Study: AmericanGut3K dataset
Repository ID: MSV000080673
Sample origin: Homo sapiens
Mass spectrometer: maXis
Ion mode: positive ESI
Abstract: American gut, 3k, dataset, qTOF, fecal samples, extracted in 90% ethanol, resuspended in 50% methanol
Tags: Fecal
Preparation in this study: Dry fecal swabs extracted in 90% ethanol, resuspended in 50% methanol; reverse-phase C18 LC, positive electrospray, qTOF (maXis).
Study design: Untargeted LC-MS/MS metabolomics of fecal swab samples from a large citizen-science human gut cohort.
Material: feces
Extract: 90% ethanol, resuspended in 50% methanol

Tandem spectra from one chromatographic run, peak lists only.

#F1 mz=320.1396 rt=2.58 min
strong (>30%): 261.1294 320.1408
medium (5-30%): 163.0617 186.0999 205.9295 249.8722 261.0117 262.1364 275.0609

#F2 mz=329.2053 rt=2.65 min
strong (>30%): 89.0584 133.0849 177.1144 327.2012
medium (5-30%): 90.0636 134.0862 221.1418 283.1767
weak (<5%): 79.9844 87.0423 98.9930 107.0700 135.0872 178.1152 189.9679 193.9657 195.1210 209.0667 265.1681 284.1787 309.1857 321.1399

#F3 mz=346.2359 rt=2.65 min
strong (>30%): 89.0591 133.0856 327.2015 328.2054
medium (5-30%): 177.1122 178.1167 221.1388 239.1453
weak (<5%): 90.0641 107.0797 134.0888 135.0901 183.0752 195.1175 212.1427 222.1422 240.1490 283.1758 306.9693 326.2808 329.2075 344.2287

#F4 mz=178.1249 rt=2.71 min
strong (>30%): 119.0499 120.0571 131.0032
medium (5-30%): 97.9938 118.0853 124.9439 125.9686 149.0101 155.0298 168.0208

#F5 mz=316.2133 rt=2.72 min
strong (>30%): 102.0907 316.2107
medium (5-30%): 84.9600 100.1347 116.0715 123.1128 124.0477 141.9922 184.1631 210.9837 282.9624 286.0475 293.9225 299.0908 307.8695 314.2465
weak (<5%): 294.9935

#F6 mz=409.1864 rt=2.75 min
strong (>30%): 407.1908 409.1823
medium (5-30%): 135.1192 177.0478 249.1125 261.0389 272.9171 301.8011 333.9237 356.8052 380.0129 384.9914 393.6792
weak (<5%): 144.9567 150.9732 172.0266 187.0393 296.9280 350.9785 363.1638 365.1525 367.2205

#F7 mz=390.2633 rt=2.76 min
strong (>30%): 89.0585 133.0846 371.2271
medium (5-30%): 177.1128 372.2311 388.2582
weak (<5%): 87.0415 90.0619 131.0680 134.0941 178.1144 221.1392 222.1396 265.1646 283.1786 284.1729 327.1969 328.2066 351.9065 373.2346

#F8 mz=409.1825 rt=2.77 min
strong (>30%): 407.1878 409.1815
medium (5-30%): 349.1855
weak (<5%): 145.0116 189.0473 247.9279 250.0293 275.0033 277.0483 305.1497 334.9711 337.9685 349.0805 350.1775 351.1820 351.2198 370.9526 381.1518 389.2854 405.2600 407.0364

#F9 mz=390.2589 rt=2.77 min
strong (>30%): 89.0590 133.0851 371.2272
medium (5-30%): 177.1116 327.2028 372.2294 373.2313 388.2524
weak (<5%): 87.0441 90.0614 134.0908 178.1159 221.1367 222.1426 265.1714 283.1705 328.2090 353.2147 374.2316 390.2581

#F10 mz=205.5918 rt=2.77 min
strong (>30%): 126.9851 145.0163 161.0611 183.0760 184.0758 185.0702
medium (5-30%): 114.9657 124.9880 127.0779 139.0516 143.0004 154.9948 187.0942 202.9790

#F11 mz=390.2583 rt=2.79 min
strong (>30%): 89.0582 133.0857 371.2262
medium (5-30%): 177.1112 372.2279 388.2546
weak (<5%): 87.0421 134.0872 175.1005 178.1175 221.1412 222.1417 283.1794 305.0128 327.1991 332.2827 348.9987 353.2208 360.0117 371.1649 373.2392 377.9878

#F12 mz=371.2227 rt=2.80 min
strong (>30%): 89.0581 133.0844
medium (5-30%): 87.0316 107.0631 134.0895 151.0078 177.1153 190.9621 195.0673 221.1363 226.8753 245.9375 246.9191 265.1656 269.9390 297.9910 319.0530 327.1117 327.1992 333.9492 347.1990 348.9841

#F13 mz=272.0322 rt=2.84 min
strong (>30%): 108.0436 156.0113
medium (5-30%): 92.0479 116.0268 157.0118 158.0060
weak (<5%): 93.0534 96.0366 104.8844 110.0600 120.0556 197.0617 202.0114 213.0992 223.0323 237.0335 241.8823 248.9901 251.0607 252.9784 253.0894 272.0320

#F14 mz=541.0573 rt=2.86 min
strong (>30%): 156.0113 271.0314
medium (5-30%): 272.0364 273.0291
weak (<5%): 92.0474 108.0448 116.0249 157.0130 180.1836 270.1351 465.5202

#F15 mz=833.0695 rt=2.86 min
strong (>30%): 293.0131
medium (5-30%): 294.0163 295.0112 563.0400
weak (<5%): 271.0281 296.0141 311.0206 564.0380 565.0358 597.0170

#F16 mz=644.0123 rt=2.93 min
strong (>30%): 644.0110
medium (5-30%): 124.9985 131.0865 164.9139 269.0437 299.2018 357.2273 371.9406 402.9750 422.1824 455.9923 461.0814 475.5122 477.9987 495.9471 507.1737 564.3619 565.3179 569.3169 602.0220 641.0297
weak (<5%): 365.8880

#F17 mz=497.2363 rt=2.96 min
strong (>30%): 495.2403 497.2375
medium (5-30%): 77.0028 129.0775 201.0426 267.0245 375.3719
weak (<5%): 183.9177 198.1236 215.0266 229.9531 250.0636 270.1429 307.1441 362.8805 392.9684 395.9668 398.7818 400.4646 413.9832 419.2149 495.0279

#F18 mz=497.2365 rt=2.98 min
strong (>30%): 495.2413 497.2346
medium (5-30%): 437.2417
weak (<5%): 85.9191 134.1036 140.9960 177.1284 213.0282 253.0731 272.9479 310.1602 337.9219 367.2141 384.8470 416.0311 419.4398 422.1269 435.2761 435.9830 448.5465 494.2253 495.3217

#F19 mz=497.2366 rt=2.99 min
strong (>30%): 495.2417
medium (5-30%): 437.2354 497.2382
weak (<5%): 133.0807 153.0869 182.0032 245.0131 299.8411 315.0457 411.2232 438.2439 490.9726 495.1819

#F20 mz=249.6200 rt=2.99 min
strong (>30%): 89.0612 123.9963 161.0653 183.0756 197.1037 205.0882 207.0536 231.0329 239.0172

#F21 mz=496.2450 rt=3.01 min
strong (>30%): 437.2331 496.2437
medium (5-30%): 128.0098 173.9881 215.0321 303.1467 354.9978 425.0055 435.1830 438.1563 449.7687 457.4760 493.2397
weak (<5%): 201.0531 205.8530 243.0630 308.8507 349.0831 355.0466 435.1002 457.0178 489.8219

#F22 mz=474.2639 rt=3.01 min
strong (>30%): 89.0583 133.0856 459.2817
medium (5-30%): 119.0650 177.1107 221.1399 235.1149 309.1931 427.2505 460.2859
weak (<5%): 87.0452 89.0279 179.1223 197.1209 221.0376 226.8676 271.9500 324.0092 345.8922 415.2683 424.0703 459.2234

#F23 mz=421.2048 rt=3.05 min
strong (>30%): 421.2033
medium (5-30%): 135.0409 141.1044 164.9678 164.9989 171.0059 205.7734 206.8741 223.9776 227.9186 271.0104 356.0754 361.1696 403.0266 418.8960
weak (<5%): 99.1064 216.0597 391.1666 419.1899

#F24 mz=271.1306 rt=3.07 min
strong (>30%): 249.1175 271.1284
medium (5-30%): 81.0332 130.0875 131.0057 145.0167 149.0999 156.0167 156.9833 157.0046 159.0088 183.0766 200.9839 205.0902 206.1054 207.0533 227.1041 229.0769 233.0699 243.0888 252.0443
weak (<5%): 174.9788

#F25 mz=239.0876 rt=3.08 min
strong (>30%): 239.0894
medium (5-30%): 133.0663 177.1117 189.0443 194.1183 232.9712
weak (<5%): 163.0789 214.9911

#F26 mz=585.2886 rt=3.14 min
strong (>30%): 583.2924
medium (5-30%): 525.2849 585.2900
weak (<5%): 232.9162 268.9645 269.9371 281.1066 287.0286 371.4443 375.9753 413.1103 423.0237 433.1341 448.4919 455.8708 489.5057 509.2253 514.1271 525.1459 526.2901 539.2411 583.2251

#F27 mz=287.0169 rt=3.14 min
strong (>30%): 156.0105
medium (5-30%): 92.0467 93.0507 108.0432 110.0612 111.0433 157.0140 158.0090 177.1153 216.1335 239.0191 259.1071 259.9661 262.1505 282.0887 285.0232 285.1266 287.0201
weak (<5%): 81.0683 130.0142

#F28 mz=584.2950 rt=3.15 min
strong (>30%): 525.2875 584.2955
medium (5-30%): 154.8245 193.0417 263.0763 275.0685 287.1545 322.7959 322.9795 525.1876 526.2936 527.2822
weak (<5%): 77.0374 125.9772 179.0901 265.0764 293.1059 338.8057 363.9270 390.1860 481.2647 558.0245

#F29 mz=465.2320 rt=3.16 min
strong (>30%): 465.2346
medium (5-30%): 131.0049 166.9743 172.9416 177.1100 248.8862 252.0789 280.0049 301.0131 305.1081 321.9315 329.1286 330.0593 343.0579 348.1466 349.0302 393.0440 406.0548 410.7820 431.9707 462.2986

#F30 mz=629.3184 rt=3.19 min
strong (>30%): 627.3210 629.3174
medium (5-30%): 247.1295 263.0184 306.9161 308.8956 327.1882 344.0677 359.2546 400.0386 437.2274 441.1326 455.9416 461.0858 462.0038 501.7162 515.9616 529.0986 581.0378 627.1605
weak (<5%): 351.0267 371.9766

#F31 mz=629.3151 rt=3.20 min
strong (>30%): 627.3228 629.3136
medium (5-30%): 191.9787 339.8196 472.9902 525.2838 601.5312
weak (<5%): 108.0611 188.1505 194.8894 211.0775 238.8267 242.9299 312.9023 369.8514 415.0446 471.1294 505.4975 569.3075 570.3038 594.4548 627.6600

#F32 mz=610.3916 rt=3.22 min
strong (>30%): 89.0590 591.3595 608.3866
medium (5-30%): 133.0847 177.1136 221.1383 592.3645 593.3571
weak (<5%): 107.0687 265.1671 307.9764 353.2196 428.3252 435.6990 441.2697 503.3196 512.9609 547.3401 573.3613 578.1418 580.1544 610.3866

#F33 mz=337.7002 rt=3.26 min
strong (>30%): 89.0581 133.0858 144.0756 166.0894 188.0978 233.0699 315.1556
medium (5-30%): 139.0509 155.0688 169.0872 202.9829 208.0548 210.1154 211.1200 251.0911 252.0805 265.1716 274.0301 295.9431 297.1177 328.1597 329.6921

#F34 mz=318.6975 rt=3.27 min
strong (>30%): 89.0581 133.0847 155.1001
medium (5-30%): 75.0332 80.0548 91.0756 102.0681 107.0713 111.0736 124.0787 131.0712 137.0911 142.0889 146.0927 177.1108 198.0086 199.1191 221.1379
weak (<5%): 87.0463 125.9970 283.1533 317.1707

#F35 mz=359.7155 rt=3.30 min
strong (>30%): 89.0568 133.0863 188.1011 221.1342 287.1771 325.1347 351.2048 351.7100
medium (5-30%): 144.0783 164.9244 166.0789 166.0909 189.0844 233.0723 254.1431 309.0085 317.1259 335.0034 337.6754 340.0301 349.3712 353.9564

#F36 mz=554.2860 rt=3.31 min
strong (>30%): 300.1081 388.9246 554.2831
medium (5-30%): 135.0765 156.0927 187.1445 191.0356 200.1048 208.9193 259.0597 264.9209 270.9111 290.9271 306.9717 314.0152 379.1202 381.1648 481.1097 514.2609 525.2023 533.2151 551.3188

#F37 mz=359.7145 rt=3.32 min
strong (>30%): 89.0584 133.0860 144.0745 166.0885 177.1099 188.1015 210.1184 351.2002
medium (5-30%): 87.0408 124.0816 134.0853 196.0877 207.0623 213.0832 232.1251 251.0831 254.1419 265.1661 337.1681 349.1741 351.7031 353.0645

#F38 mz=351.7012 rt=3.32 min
strong (>30%): 89.0590 144.0790 166.0896 177.1108 188.1019
medium (5-30%): 81.0718 114.9507 117.0389 124.0783 131.0725 133.0849 142.0701 166.0567 178.1143 210.1241 214.9416 217.1020 232.1263 291.9446 296.9552 347.0069 347.1576

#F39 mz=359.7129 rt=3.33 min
strong (>30%): 89.0595 133.0831 144.0787 166.0875 188.1035 210.1157 351.2001
medium (5-30%): 142.0324 177.1058 178.1176 182.8943 183.0802 240.1121 272.9377 284.1398 301.0998 309.2069 340.7213 341.1994 351.6940 351.7180 352.2021

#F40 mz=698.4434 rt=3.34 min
strong (>30%): 679.4114 696.4414
medium (5-30%): 89.0589 133.0853 134.0890 177.1089 680.4117 698.4427
weak (<5%): 131.0848 133.1181 135.1018 265.1610 342.0329 355.0434 431.1303 474.5437 579.9572 594.8002 622.0329 652.1458 681.4358 683.2680

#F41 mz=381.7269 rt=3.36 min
strong (>30%): 89.0577 133.0848 144.0730
medium (5-30%): 80.0540 89.0129 90.0636 135.0885 166.0892 177.1134 188.1010 210.1125 233.0666 243.1549 254.1399 265.1646 265.9354 281.1364 284.1391 321.0279 337.1693 373.2174 376.2068

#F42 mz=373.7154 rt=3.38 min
strong (>30%): 89.0584 133.0856 144.0770 166.0907 188.1034
medium (5-30%): 80.0578 89.0045 90.0612 100.9059 155.1015 173.0731 177.1141 189.0035 195.0942 199.1405 203.1100 210.1224 221.1401 232.1308 317.9869 339.0050 351.2079

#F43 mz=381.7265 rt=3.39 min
strong (>30%): 89.0588 133.0852 144.0768 166.0898 177.1112 188.1042 373.2156
medium (5-30%): 122.0632 124.0818 139.0530 139.0952 210.1180 221.1329 225.9479 243.1525 254.1398 283.1744 288.9823 331.2205 359.6838 370.8215 373.7141

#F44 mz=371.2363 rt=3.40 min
strong (>30%): 89.0593 133.0856
medium (5-30%): 87.0428 102.0697 107.0687 123.0458 124.0787 131.0735 133.0585 134.0866 147.0721 155.1009 157.0892 166.0854 177.1134 199.1212 210.1133 221.1447 231.0453 246.9860 319.9981 362.2167

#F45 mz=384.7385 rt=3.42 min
strong (>30%): 89.0581 102.0672 133.0852
medium (5-30%): 80.0528 111.0727 117.0906 124.0789 134.0851 142.0893 155.0969 164.0994 177.1147 196.0934 221.1406 222.1448 252.0676 257.0617 299.1759 305.8786 337.9034 338.3564 363.1511

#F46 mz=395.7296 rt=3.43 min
strong (>30%): 89.0579 133.0840 144.0758 166.0893 188.1042
medium (5-30%): 80.0543 83.8858 90.0617 122.0655 146.0418 175.0907 177.1133 210.1150 216.0830 221.0837 221.1380 251.0873 336.9959 344.3624 373.3836 385.2372 394.2069

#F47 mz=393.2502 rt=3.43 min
strong (>30%): 89.0581 133.0872 166.0900 177.1105 221.1394
medium (5-30%): 87.0417 111.0741 134.0921 144.0769 155.0957 165.0942 175.0776 175.1034 188.1055 199.1261 210.1119 290.0469 347.1944 349.0027 384.2385 391.1965 391.7127

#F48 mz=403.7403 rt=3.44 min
strong (>30%): 89.0582 133.0850 144.0781 166.0901 177.1146 188.1044 210.1216 221.1355 395.2283
medium (5-30%): 134.0880 145.0143 155.1043 199.1281 218.0916 232.1286 233.0734 243.1542 254.1434 381.0729 384.2402 395.7414 396.2288

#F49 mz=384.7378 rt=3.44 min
strong (>30%): 89.0596 102.0660 124.0808 133.0852 155.1001 177.1138
medium (5-30%): 80.0523 87.0425 111.0713 117.0878 146.0905 164.1054 168.1064 178.1085 190.1168 199.1241 221.1133 221.1474 265.2195 310.1914 346.8849 349.2165

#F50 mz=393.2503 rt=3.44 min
strong (>30%): 89.0582 133.0813 177.1129
medium (5-30%): 102.0669 103.0365 134.0897 144.0798 146.0897 148.9885 154.9444 155.0976 164.1028 166.0881 199.1219 221.1355 254.1493 292.9716 340.2167 359.9995 384.1886 384.2337 391.1866

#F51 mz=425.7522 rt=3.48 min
strong (>30%): 89.0593 133.0853 144.0768 177.1113 188.1021 210.1172 232.1292 276.1576 417.2401
medium (5-30%): 90.0631 166.0886 199.1272 207.0493 221.1375 233.0699 243.1549 254.1447 395.2233 406.2488 406.7563 417.7417 418.2521

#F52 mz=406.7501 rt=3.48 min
strong (>30%): 89.0587 133.0847 177.1126
medium (5-30%): 102.0670 124.0771 134.0874 142.0912 146.0929 155.0999 190.1179 199.1238 221.1392 243.1470
weak (<5%): 87.0432 115.0751 147.1016 175.1006 178.1121 207.1266 222.1377 265.1601 376.2444

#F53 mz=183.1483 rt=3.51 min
strong (>30%): 156.1385 183.1471
medium (5-30%): 98.9861 125.9637 141.9588 157.1407 159.9677 181.1071
weak (<5%): 97.0627 117.9785 149.9872 160.9720 177.9760

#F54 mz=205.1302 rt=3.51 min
strong (>30%): 205.1316
medium (5-30%): 113.0589 118.0669 121.0846 149.1308 178.1192 184.0744 190.1248 190.9562

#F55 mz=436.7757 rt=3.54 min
strong (>30%): 89.0583 133.0852 155.1006 177.1119 221.1395
medium (5-30%): 102.0661 103.0373 107.0691 144.0774 146.0942 164.1030 166.0919 178.1126 188.0996 199.1235 210.1136 232.1343 243.1532 265.1628 428.2665 428.7771 435.2317

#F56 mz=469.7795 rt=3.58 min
strong (>30%): 89.0592 133.0847 177.1100 210.1166 232.1319 461.2661 461.7664
medium (5-30%): 90.0608 144.0789 146.0923 166.0793 188.1048 207.0562 221.1413 243.1543 254.1441 276.1531 287.1806 417.2500 447.7263 450.2752 450.7771

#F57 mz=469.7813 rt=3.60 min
strong (>30%): 89.0589 133.0852 232.1281 461.2702
medium (5-30%): 80.0540 134.0906 144.0785 155.1009 166.0878 177.1107 188.1019 195.0918 199.1244 210.1181 221.1402 254.1402 276.1502 450.2836 450.7660 461.7307 461.7693 462.2649

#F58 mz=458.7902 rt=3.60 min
strong (>30%): 89.0584 133.0854 177.1130 221.1406
medium (5-30%): 87.0475 102.0665 103.0400 144.0788 155.1004 166.0904 177.0914 188.1032 199.1244 210.1195 327.2014 337.4010 384.1517 384.2293 415.2654 428.2491 450.2718 457.2305

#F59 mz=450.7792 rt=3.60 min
strong (>30%): 89.0586 133.0847 177.1121 199.1259
medium (5-30%): 111.0740 113.0071 124.0797 134.0867 142.1003 146.0896 149.0191 155.0952 160.1036 178.1115 188.0981 197.0235 239.1495 298.8495 327.2016 407.1711 449.2757 450.7820

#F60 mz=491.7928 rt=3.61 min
strong (>30%): 89.0594 133.0855 177.1100 188.1022 232.1282 483.2768 483.7809
medium (5-30%): 90.0622 117.0895 134.0895 135.0894 144.0766 155.0980 166.0907 195.1207 210.1159 243.1452 387.8994 472.2846 480.7999 481.2675 481.3021

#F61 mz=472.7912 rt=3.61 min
strong (>30%): 89.0587 102.0662 133.0847 155.0990 177.1113
medium (5-30%): 90.0614 109.0558 124.0817 134.0846 146.0944 164.1092 178.1152 199.1267 221.1383 239.1421 243.1535 328.2108 353.2190
weak (<5%): 142.0910 338.9455 351.1960 466.2997

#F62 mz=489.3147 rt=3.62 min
strong (>30%): 89.0581 133.0852 166.0904 177.1115 210.1178 480.8098 483.2778
medium (5-30%): 144.0760 155.0989 188.1048 199.1285 221.1389 232.1280 233.0662 243.1533 254.1420 287.1841 353.2185 469.2428 472.2849 481.3058 483.7794

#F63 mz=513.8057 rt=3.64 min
strong (>30%): 89.0582 133.0844 221.1376 505.2961
medium (5-30%): 90.0599 144.0752 155.0989 166.0893 177.1099 188.1013 199.1271 210.1155 232.1261 254.1432 265.1633 276.1545 309.1962 461.2588 494.3014 502.8033 505.7952 506.3001
